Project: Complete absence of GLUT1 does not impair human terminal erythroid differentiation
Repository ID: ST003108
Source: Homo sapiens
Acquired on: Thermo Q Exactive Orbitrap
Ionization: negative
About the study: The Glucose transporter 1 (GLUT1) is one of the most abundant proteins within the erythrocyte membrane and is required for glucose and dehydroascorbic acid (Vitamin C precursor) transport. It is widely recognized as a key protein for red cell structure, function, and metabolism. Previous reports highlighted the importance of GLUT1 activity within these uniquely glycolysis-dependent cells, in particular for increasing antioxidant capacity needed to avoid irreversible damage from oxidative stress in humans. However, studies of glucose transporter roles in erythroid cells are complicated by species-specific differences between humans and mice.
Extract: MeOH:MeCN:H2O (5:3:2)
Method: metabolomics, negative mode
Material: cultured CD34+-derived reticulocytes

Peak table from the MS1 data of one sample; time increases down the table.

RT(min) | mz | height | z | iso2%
1.70 | 670.287 | 3.7e4 | - | -
1.70 | 155.070 | 3.0e4 | - | -
1.70 | 243.123 | 2.2e4 | - | -
1.70 | 215.092 | 2.0e4 | - | -
1.70 | 153.091 | 1.9e4 | - | -
1.70 | 344.165 | 1.8e4 | - | -
1.70 | 261.134 | 1.3e4 | - | -
1.70 | 181.086 | 1.2e4 | - | -
1.70 | 217.144 | 7.9e3 | - | -
1.70 | 229.108 | 7.0e3 | - | -
1.70 | 154.062 | 6.4e3 | - | -
1.70 | 273.134 | 5.2e3 | - | -
1.70 | 245.103 | 5.0e3 | - | -
1.70 | 271.119 | 4.5e3 | - | -
1.70 | 97.064 | 2.4e3 | - | -
1.70 | 227.092 | 5.9e4 | - | -
1.70 | 231.123 | 5.3e4 | - | -
1.70 | 215.128 | 4.8e4 | - | -
1.70 | 343.122 | 4.1e4 | - | -
1.70 | 361.223 | 4.0e4 | - | -
1.70 | 169.086 | 3.8e4 | 1 | -
1.70 | 189.112 | 3.4e4 | - | -
1.70 | 241.107 | 1.7e4 | - | -
1.70 | 195.102 | 1.3e4 | - | -
1.70 | 203.128 | 1.2e4 | - | -
1.70 | 287.150 | 8.2e3 | - | -
1.70 | 257.103 | 4.1e3 | - | -
1.70 | 137.034 | 3.7e3 | - | -
1.70 | 92.928 | 3.2e3 | - | -
1.71 | 186.055 | 6.2e4 | - | -
1.71 | 159.102 | 5.7e4 | 1 | -
1.71 | 183.004 | 5.4e4 | - | -
1.71 | 225.113 | 5.1e4 | 1 | -
1.71 | 183.102 | 4.6e4 | 1 | -
1.71 | 165.091 | 4.6e4 | - | -
1.71 | 482.158 | 3.8e4 | - | -
1.71 | 306.077 | 3.0e4 | - | -
1.71 | 213.113 | 2.4e4 | - | -
1.71 | 231.160 | 2.2e4 | - | -
1.71 | 146.922 | 1.6e4 | - | -
